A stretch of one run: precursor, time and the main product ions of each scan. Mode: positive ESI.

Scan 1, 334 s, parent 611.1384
(261.1241, 20.6%); (279.1283, 28.3%); (283.1021, 37.6%); (284.0959, 15.3%); (332.0996, 23.8%); (334.0634, 14.3%)
(348.0679, 20.6%); (349.1143, 100.0%); (350.1168, 29.6%); (351.0222, 32.0%); (353.1183, 38.9%); (354.0727, 14.3%)
(355.1079, 18.2%); (393.0327, 15.6%)

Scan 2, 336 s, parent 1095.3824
(333.0517, 21.5%); (428.0740, 17.8%); (429.0682, 16.0%); (574.1514, 12.0%); (575.1615, 100.0%); (576.1572, 50.8%)
(577.1537, 11.7%); (616.1800, 13.2%); (688.1859, 10.4%); (689.1854, 10.2%); (834.2567, 20.7%); (835.2736, 22.9%)
(836.2646, 14.4%); (852.2774, 22.5%)

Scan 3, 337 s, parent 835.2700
(315.0327, 26.6%); (333.0568, 46.0%); (334.0451, 32.5%); (351.0196, 23.4%); (356.0663, 39.1%); (357.0683, 51.8%)
(429.0687, 63.1%); (462.0767, 28.1%); (486.0834, 23.4%); (575.1617, 50.7%); (576.1383, 100.0%); (577.1602, 46.4%)
(578.0413, 37.2%); (593.1525, 44.5%)

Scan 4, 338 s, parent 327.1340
(91.0478, 23.3%); (94.0658, 13.3%); (107.0474, 100.0%); (118.0610, 14.3%); (122.0473, 14.3%); (151.0969, 14.0%)
(281.1164, 22.8%); (282.1206, 16.5%); (294.1335, 14.5%); (299.1306, 36.4%); (307.1150, 19.3%); (308.1824, 19.1%)
(310.1415, 14.5%); (325.1305, 51.6%)

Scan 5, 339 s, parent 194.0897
(98.0587, 6.8%); (105.0689, 4.9%); (106.0704, 9.9%); (107.0484, 51.9%); (108.0459, 20.0%); (110.0878, 5.3%)
(116.0464, 5.6%); (123.0944, 4.0%); (124.1000, 4.3%); (128.1066, 100.0%); (129.1027, 11.3%); (133.0634, 5.6%)
(134.0580, 25.7%); (135.0882, 17.6%)

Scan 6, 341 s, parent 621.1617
(147.0881, 10.6%); (287.0482, 14.4%); (315.0462, 10.3%); (327.1416, 14.2%); (333.0533, 41.3%); (342.1379, 12.1%)
(356.0743, 10.3%); (360.1470, 19.2%); (361.0500, 100.0%); (362.0442, 17.3%); (374.0755, 16.0%); (402.0738, 18.0%)
(575.1676, 31.1%); (576.1616, 12.4%)

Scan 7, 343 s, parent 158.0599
(89.0355, 17.7%); (91.0463, 46.8%); (92.0482, 24.1%); (102.0474, 18.2%); (115.0482, 21.7%); (117.0219, 28.6%)
(118.0632, 100.0%); (120.0432, 22.2%); (130.0556, 9.4%); (131.0706, 20.2%)

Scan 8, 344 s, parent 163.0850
(91.0494, 69.3%); (94.0482, 30.1%); (95.0545, 31.9%); (102.0830, 22.7%); (107.0013, 21.5%); (117.0562, 71.8%)
(118.0608, 35.0%); (119.0534, 29.4%); (128.0338, 21.5%); (131.0603, 19.6%); (133.0749, 62.0%); (135.0922, 100.0%)
(136.0980, 23.9%); (145.0755, 22.1%)

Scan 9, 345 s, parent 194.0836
(98.0501, 5.9%); (100.0918, 7.8%); (103.0514, 6.5%); (104.0488, 7.1%); (105.0470, 6.8%); (106.0620, 21.4%)
(107.0482, 100.0%); (108.0522, 9.5%); (117.0515, 15.8%); (124.1037, 12.1%); (128.1079, 36.8%); (134.0604, 38.9%)
(135.0578, 7.0%); (150.1017, 6.7%)

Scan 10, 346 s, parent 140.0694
(94.0624, 27.9%); (95.0553, 47.1%); (96.0628, 26.0%); (98.0590, 100.0%); (120.0458, 36.5%)

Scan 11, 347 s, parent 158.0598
(91.0525, 31.7%); (96.0382, 27.6%); (102.0374, 39.3%); (105.0434, 27.6%); (106.9466, 13.8%); (111.0730, 26.9%)
(115.0551, 40.7%); (116.0136, 37.9%); (118.0609, 24.1%); (130.0630, 100.0%); (142.0351, 26.2%); (145.0802, 24.1%)

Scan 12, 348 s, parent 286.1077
(103.0523, 8.9%); (130.0650, 100.0%); (131.0661, 10.5%); (158.0622, 21.6%); (159.0674, 5.9%); (286.1094, 15.1%)

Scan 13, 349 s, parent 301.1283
(103.0512, 8.3%); (115.0515, 13.1%); (130.0652, 60.5%); (131.0634, 9.3%); (146.0645, 3.3%); (169.0841, 2.4%)
(195.0948, 2.1%); (284.1050, 42.3%); (285.1208, 100.0%); (286.1257, 2.9%); (299.1819, 2.2%); (301.1245, 9.2%)

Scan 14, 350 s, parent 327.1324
(91.0499, 12.2%); (107.0501, 42.0%); (109.0687, 14.1%); (115.0475, 12.9%); (130.0652, 10.8%); (136.0831, 8.7%)
(299.1319, 17.9%); (307.0998, 8.7%); (308.1345, 11.5%); (309.1281, 13.6%); (310.0952, 9.4%); (311.1114, 8.8%)
(325.1276, 15.3%); (327.1352, 100.0%)

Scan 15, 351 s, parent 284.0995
(103.0568, 6.2%); (107.0475, 7.7%); (115.0527, 7.1%); (116.0526, 3.1%); (128.0527, 3.5%); (130.0627, 100.0%)
(131.0656, 3.1%); (154.0644, 3.4%); (158.0640, 19.6%); (159.0619, 3.2%); (258.1111, 4.7%); (265.1007, 4.2%)
(268.0836, 7.3%); (282.1226, 3.2%)

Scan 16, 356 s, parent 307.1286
(106.0609, 1.7%); (112.0733, 1.6%); (132.0631, 3.5%); (145.0701, 1.9%); (147.0902, 7.2%); (260.1118, 2.3%)
(261.1227, 1.8%); (273.0911, 2.9%); (287.1488, 1.4%); (288.1132, 33.1%); (289.1179, 11.2%); (291.1180, 1.6%)
(305.1447, 2.6%); (307.1306, 100.0%)

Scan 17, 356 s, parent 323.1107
(110.0402, 25.4%); (115.0527, 36.7%); (121.0489, 23.4%); (127.0364, 37.9%); (129.0656, 43.1%); (262.1342, 33.1%)
(276.1119, 30.6%); (281.1263, 23.0%); (291.1210, 27.8%); (304.1679, 34.7%); (305.0691, 25.4%); (306.1000, 23.8%)
(307.1327, 27.4%); (321.1245, 100.0%)

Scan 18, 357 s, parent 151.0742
(88.9828, 28.4%); (91.0473, 46.3%); (96.0434, 44.2%); (106.0666, 27.4%); (107.0516, 100.0%)

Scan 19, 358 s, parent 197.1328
(97.0360, 12.8%); (98.0564, 100.0%); (99.0629, 3.7%); (100.0733, 30.2%); (101.0781, 3.4%); (109.0814, 6.2%)
(112.1070, 5.6%); (124.1111, 51.5%); (125.0716, 5.3%); (137.0661, 4.6%); (141.1367, 19.1%); (154.0771, 17.1%)
(169.1379, 8.1%); (197.1305, 12.7%)

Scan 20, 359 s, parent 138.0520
(91.9722, 4.9%); (96.0378, 30.9%); (105.9820, 8.6%); (108.0621, 17.9%); (120.0463, 100.0%)

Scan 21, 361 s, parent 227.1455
(98.0548, 19.7%); (100.0346, 19.0%); (109.0833, 20.7%); (113.0683, 90.3%); (114.0818, 24.1%); (115.0534, 100.0%)
(130.0559, 18.9%); (137.1027, 14.9%); (154.0633, 46.9%); (157.1131, 14.2%); (166.0541, 26.5%); (181.0784, 33.7%)
(182.0841, 26.0%); (211.0855, 26.3%)

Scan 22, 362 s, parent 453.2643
(98.0500, 30.1%); (113.0764, 98.6%); (114.0871, 100.0%); (120.0817, 68.6%); (124.1097, 35.0%); (130.0644, 39.9%)
(136.0583, 57.3%); (227.1337, 76.9%); (264.1265, 33.9%); (292.1531, 30.1%); (347.1522, 40.6%); (361.2076, 36.4%)
(436.2019, 43.4%); (451.1497, 28.7%)

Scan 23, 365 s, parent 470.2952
(105.0632, 9.7%); (130.0623, 100.0%); (132.0760, 14.0%); (136.0562, 8.7%); (249.1444, 8.7%); (263.1463, 12.8%)
(271.1003, 24.0%); (274.1162, 88.5%); (275.1102, 20.2%); (281.1145, 9.2%); (314.0974, 10.5%); (324.1439, 9.0%)
(326.1454, 8.8%); (406.2334, 8.5%)

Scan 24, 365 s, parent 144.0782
(93.0474, 7.8%); (104.0472, 86.3%); (112.0207, 18.5%); (113.0316, 19.7%); (115.0833, 6.9%); (116.0486, 11.9%)
(117.0602, 13.7%); (131.0546, 100.0%); (132.0592, 23.0%)

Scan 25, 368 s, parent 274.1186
(103.0525, 45.6%); (104.0503, 3.5%); (107.0406, 4.1%); (115.0545, 18.8%); (128.0550, 4.1%); (130.0632, 100.0%)
(131.0715, 7.6%); (142.0642, 3.9%); (154.0642, 3.8%); (155.0678, 5.5%); (183.0881, 3.4%); (195.0839, 3.8%)
(255.1195, 15.2%); (256.1175, 4.4%)

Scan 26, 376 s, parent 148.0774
(91.0500, 5.2%); (100.0743, 9.4%); (104.0479, 88.9%); (105.0488, 16.2%); (106.0683, 5.7%); (114.0318, 3.1%)
(117.0692, 5.2%); (118.0644, 6.9%); (119.0704, 4.3%); (120.0797, 12.2%); (131.0594, 100.0%); (132.0645, 20.4%)
(133.0670, 3.6%); (145.0788, 2.9%)

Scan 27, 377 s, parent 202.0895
(91.0545, 24.6%); (93.0420, 27.9%); (98.0877, 24.0%); (109.0712, 27.4%); (111.0093, 24.0%); (117.0508, 36.3%)
(127.0493, 30.2%); (128.0569, 100.0%); (129.0543, 26.8%); (148.0721, 31.8%); (154.0620, 30.7%); (156.0728, 45.8%)
(161.0884, 25.1%); (182.0844, 39.7%)

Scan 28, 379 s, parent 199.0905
(103.0531, 22.9%); (117.0569, 13.3%); (126.0473, 32.2%); (127.0530, 100.0%); (128.0508, 73.1%); (129.0473, 24.6%)
(130.0596, 9.9%); (145.0644, 15.1%); (146.0607, 24.7%); (153.0564, 16.1%); (154.0646, 71.7%); (155.0621, 68.7%)
(156.0685, 9.0%); (181.0773, 53.0%)

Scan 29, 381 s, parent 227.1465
(86.0580, 39.4%); (94.0598, 18.2%); (96.0459, 17.2%); (98.0466, 21.7%); (111.0878, 33.1%); (113.0745, 14.5%)
(114.0613, 100.0%); (115.0557, 20.1%); (124.1093, 26.7%); (125.0756, 18.6%); (126.0478, 11.2%); (136.1107, 24.6%)
(153.1372, 40.1%); (199.1385, 12.9%)

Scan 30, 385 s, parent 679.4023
(153.1439, 10.5%); (227.1388, 30.3%); (415.7457, 8.8%); (418.1053, 8.8%); (438.0601, 11.7%); (451.1290, 17.3%)
(453.2671, 100.0%); (454.1496, 13.3%); (454.2695, 39.9%); (455.2788, 17.0%); (456.1181, 8.6%); (457.1508, 13.9%)
(458.1301, 10.0%); (506.1686, 9.7%)

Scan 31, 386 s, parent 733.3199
(281.0592, 4.9%); (299.0674, 15.1%); (322.0804, 7.4%); (463.1315, 5.5%); (504.1275, 4.3%); (505.1266, 10.6%)
(506.1805, 100.0%); (507.1830, 82.7%); (508.1883, 25.0%); (524.1898, 24.7%); (525.1997, 12.6%); (526.2001, 4.7%)
(548.2115, 16.9%); (549.2191, 5.9%)

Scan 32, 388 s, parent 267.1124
(71.8881, 29.2%); (92.0548, 32.1%); (104.0429, 35.8%); (108.0721, 50.4%); (109.1049, 24.8%); (111.0185, 26.3%)
(111.0943, 32.1%); (114.0485, 100.0%); (115.0517, 92.7%); (123.0862, 29.2%); (124.0365, 26.3%); (141.0810, 33.6%)
(160.0851, 32.1%); (251.0756, 43.8%)

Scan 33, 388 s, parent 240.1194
(103.0531, 6.4%); (115.0552, 12.8%); (119.0567, 4.1%); (121.0624, 7.8%); (126.0445, 7.1%); (127.0548, 25.7%)
(128.0511, 22.1%); (145.0636, 5.7%); (146.0621, 12.3%); (153.0621, 13.5%); (154.0655, 100.0%); (155.0656, 47.2%)
(181.0765, 42.3%); (182.0797, 7.1%)

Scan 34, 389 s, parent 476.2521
(91.0503, 37.7%); (103.0488, 20.9%); (112.0604, 24.1%); (120.0770, 62.4%); (121.0823, 20.9%); (126.1261, 22.5%)
(130.0432, 27.9%); (249.1176, 100.0%); (250.1273, 23.0%); (290.1492, 83.7%); (291.1550, 14.6%); (441.1170, 15.2%)
(457.1721, 16.3%); (474.1736, 23.6%)

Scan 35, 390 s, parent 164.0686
(95.0330, 67.0%); (96.0391, 80.0%); (107.0781, 46.0%); (115.0694, 41.0%); (116.0512, 46.0%); (119.0735, 45.0%)
(120.0428, 100.0%); (123.1069, 43.0%); (150.0369, 44.0%)

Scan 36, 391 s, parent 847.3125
(319.0837, 13.6%); (323.0814, 14.6%); (396.0008, 24.3%); (506.1902, 21.4%); (507.1829, 100.0%); (508.1882, 43.7%)
(509.1890, 22.7%); (525.1988, 19.6%); (526.1985, 42.1%); (548.1992, 43.7%); (549.2173, 30.7%); (550.2177, 15.1%)
(621.1796, 26.0%); (622.1786, 59.2%)

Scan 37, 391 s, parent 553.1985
(284.1329, 45.8%); (313.1095, 22.7%); (325.0751, 20.2%); (326.1190, 28.1%); (327.1137, 33.2%); (330.1468, 27.9%)
(345.0745, 64.4%); (368.0856, 41.1%); (506.1953, 37.2%); (507.1838, 51.4%); (524.1952, 100.0%); (525.2019, 37.7%)
(548.2178, 28.5%); (553.1929, 24.3%)

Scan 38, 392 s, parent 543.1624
(267.1038, 14.0%); (284.1357, 19.1%); (286.1310, 10.0%); (297.1168, 11.8%); (298.1194, 100.0%); (299.1223, 39.0%)
(315.0826, 15.5%); (316.1245, 42.7%); (317.1273, 13.5%); (318.1190, 12.0%); (336.0384, 10.8%); (376.2037, 10.2%)
(506.1635, 13.5%); (541.2372, 9.9%)

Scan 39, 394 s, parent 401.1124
(143.0665, 31.5%); (147.0862, 21.8%); (148.0653, 14.6%); (172.0710, 13.9%); (286.1186, 14.6%); (294.0804, 13.9%)
(308.1019, 15.1%); (349.0917, 13.6%); (365.0920, 28.2%); (381.1570, 19.2%); (382.1642, 16.2%); (383.1163, 79.7%)
(384.1150, 25.9%); (399.1479, 100.0%)

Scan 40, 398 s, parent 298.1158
(102.0336, 12.8%); (104.0508, 6.7%); (107.0474, 5.2%); (116.0558, 7.1%); (120.0489, 4.9%); (150.0465, 4.9%)
(167.0535, 5.9%); (255.1130, 9.0%); (270.1403, 5.2%); (280.0985, 7.2%); (281.1018, 6.4%); (283.1079, 100.0%)
(296.1427, 10.8%); (298.1152, 28.1%)

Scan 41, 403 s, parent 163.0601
(68.0558, 17.4%); (93.0460, 7.4%); (94.0637, 26.4%); (95.0347, 100.0%); (100.9266, 8.3%); (101.0182, 7.4%)
(104.0388, 6.6%); (108.1275, 10.7%); (119.9574, 5.0%); (120.0462, 19.8%); (121.0757, 32.2%); (127.0442, 37.2%)
(136.0898, 52.1%)

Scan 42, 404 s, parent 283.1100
(109.0739, 2.5%); (115.0533, 2.3%); (154.0614, 2.3%); (182.0890, 5.4%); (206.0881, 4.4%); (249.1033, 14.2%)
(250.1151, 2.9%); (265.1286, 2.0%); (266.1342, 10.7%); (267.1135, 100.0%); (268.1162, 16.5%); (281.1330, 3.5%)

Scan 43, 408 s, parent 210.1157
(91.0502, 91.9%); (92.0527, 9.1%); (95.0459, 13.9%); (103.0511, 4.1%); (107.0493, 26.8%); (108.0605, 11.9%)
(118.0427, 3.5%); (119.0477, 70.0%); (120.0524, 7.9%); (136.0523, 8.0%); (137.0569, 3.4%); (149.1046, 2.2%)
(151.0774, 100.0%); (152.0786, 11.3%)

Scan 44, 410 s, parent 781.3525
(120.0762, 6.5%); (261.1225, 100.0%); (262.1249, 32.2%); (319.1126, 2.5%); (345.0952, 2.9%); (363.1159, 6.0%)
(364.1139, 2.9%); (402.2499, 2.5%); (447.0992, 2.6%); (465.1631, 3.1%); (521.2098, 11.2%); (522.2380, 5.1%)
(524.1544, 3.7%); (574.1350, 3.9%)

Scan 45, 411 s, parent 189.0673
(89.0323, 29.1%); (92.0397, 15.4%); (103.0403, 10.8%); (104.0425, 13.2%); (105.0304, 16.5%); (115.0545, 19.3%)
(116.0459, 100.0%); (117.0447, 15.2%); (119.0682, 13.2%); (120.0795, 14.4%); (121.0346, 11.8%); (130.0560, 15.0%)
(144.0822, 24.6%); (172.0468, 15.2%)

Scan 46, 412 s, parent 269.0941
(91.0451, 39.6%); (96.0406, 25.1%); (103.0497, 33.1%); (108.0752, 84.2%); (118.0615, 19.5%); (120.0776, 100.0%)
(136.0689, 60.4%); (137.0975, 22.8%); (148.0753, 36.1%); (151.0764, 29.1%); (158.0805, 23.6%); (167.0716, 27.3%)
(168.0852, 24.1%); (210.0548, 27.1%)

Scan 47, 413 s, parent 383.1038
(143.0726, 13.5%); (144.0754, 7.5%); (148.0702, 1.8%); (293.0943, 3.0%); (311.1199, 9.6%); (312.1191, 4.1%)
(339.1201, 1.9%); (348.0852, 2.2%); (353.1535, 1.6%); (363.1215, 3.2%); (364.1585, 3.4%); (365.1447, 2.6%)
(381.1511, 11.2%); (383.1071, 100.0%)

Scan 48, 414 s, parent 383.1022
(115.0475, 1.9%); (130.0656, 3.1%); (143.0736, 15.2%); (293.1043, 4.4%); (297.1092, 2.5%); (310.1074, 2.8%)
(311.1162, 13.9%); (312.1168, 2.3%); (339.1101, 5.5%); (363.1356, 2.5%); (365.1014, 3.2%); (366.1805, 1.8%)
(381.1494, 17.7%); (383.1035, 100.0%)

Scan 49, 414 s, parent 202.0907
(91.0442, 14.1%); (103.0453, 8.6%); (104.0549, 8.3%); (115.0536, 100.0%); (116.0533, 33.9%); (117.0544, 35.2%)
(118.0603, 14.0%); (128.0522, 6.9%); (130.0650, 38.7%); (131.0684, 7.9%); (142.0764, 10.1%); (143.0695, 21.8%)
(148.0636, 7.2%); (160.0727, 15.1%)

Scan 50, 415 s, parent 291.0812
(94.0638, 5.6%); (117.0747, 5.5%); (125.0695, 12.1%); (127.0671, 5.8%); (130.0603, 15.9%); (131.0737, 5.5%)
(135.0832, 6.6%); (155.0621, 8.2%); (241.0808, 6.8%); (257.1007, 12.3%); (272.1282, 100.0%); (273.1277, 27.5%)
(275.0920, 6.6%); (289.1674, 13.4%)

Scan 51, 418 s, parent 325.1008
(95.0644, 1.0%); (97.0724, 6.7%); (109.0694, 2.1%); (116.1068, 0.8%); (118.0656, 0.9%); (121.0483, 1.2%)
(136.1047, 0.7%); (137.1115, 0.9%); (164.0742, 1.6%); (297.1087, 0.8%); (307.1105, 0.6%); (308.1332, 1.8%)
(323.1605, 1.1%); (325.1045, 100.0%)

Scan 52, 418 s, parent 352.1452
(115.0546, 20.8%); (116.0571, 4.0%); (121.0608, 1.8%); (129.0635, 1.4%); (142.0639, 12.3%); (143.0662, 3.8%)
(292.1457, 1.5%); (308.1556, 2.0%); (309.1143, 2.0%); (316.1082, 1.4%); (333.1650, 1.6%); (335.1057, 1.8%)
(350.0935, 3.9%); (352.1472, 100.0%)

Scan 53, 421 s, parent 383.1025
(128.0502, 8.0%); (130.0587, 16.0%); (143.0707, 100.0%); (144.0701, 6.7%); (293.1089, 9.5%); (300.1242, 9.7%)
(309.1148, 7.1%); (311.1164, 23.2%); (349.1270, 8.0%); (353.1528, 9.6%); (363.1373, 20.3%); (364.1310, 27.0%)
(365.0808, 15.7%); (381.1401, 99.9%)

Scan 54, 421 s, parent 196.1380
(91.0454, 8.8%); (93.0534, 43.5%); (94.0605, 100.0%); (95.0656, 13.4%); (99.0591, 12.9%); (106.0544, 14.3%)
(107.0789, 9.1%); (115.0386, 8.1%); (121.0618, 10.1%); (122.0606, 76.3%); (123.0627, 25.0%); (143.0631, 10.9%)
(151.1595, 8.8%); (167.0685, 8.5%)

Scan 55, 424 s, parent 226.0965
(91.0502, 100.0%); (92.0530, 9.2%); (108.0482, 21.8%); (118.0638, 5.7%); (162.0916, 42.3%); (163.0927, 5.2%)

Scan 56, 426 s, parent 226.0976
(90.0333, 2.8%); (91.0502, 100.0%); (92.0533, 10.4%); (108.0466, 23.2%); (118.0647, 4.6%); (162.0924, 60.1%)
(163.0942, 8.1%)

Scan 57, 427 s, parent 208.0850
(90.0237, 12.9%); (91.0486, 100.0%); (92.0520, 13.9%); (93.0386, 15.0%); (94.0476, 21.8%); (95.0426, 20.7%)
(103.0523, 12.4%); (104.0571, 20.4%); (107.0607, 52.6%); (116.0485, 23.9%); (120.0438, 12.4%); (149.1091, 22.8%)
(179.1117, 12.7%); (180.1227, 13.9%)

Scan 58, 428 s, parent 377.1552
(216.0914, 5.2%); (317.1330, 2.3%); (345.1300, 51.3%); (346.1336, 9.3%); (347.1308, 1.6%); (375.1371, 1.7%)
(377.1559, 100.0%)

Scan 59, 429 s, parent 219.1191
(91.0498, 14.9%); (102.0443, 3.5%); (103.0517, 85.2%); (104.0567, 10.1%); (105.0612, 4.9%); (113.0338, 10.6%)
(115.0556, 4.5%); (117.0585, 4.3%); (118.0635, 3.6%); (120.0791, 100.0%); (121.0821, 9.9%); (128.0589, 6.0%)
(130.0619, 4.7%); (131.0614, 4.4%)

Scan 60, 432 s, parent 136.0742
(90.9259, 2.2%); (91.0506, 100.0%); (92.0510, 23.8%); (120.0355, 17.5%)

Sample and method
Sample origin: Bacteria (unidentified marine isolate)
MS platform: micrOTOF-Q II
Sample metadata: material: bacterial culture extract; medium: A1 liquid medium; method: C18 reverse phase, ESI positive, micrOTOF-Q II; extract: ethyl acetate; insecticidal activity class: C
Dataset: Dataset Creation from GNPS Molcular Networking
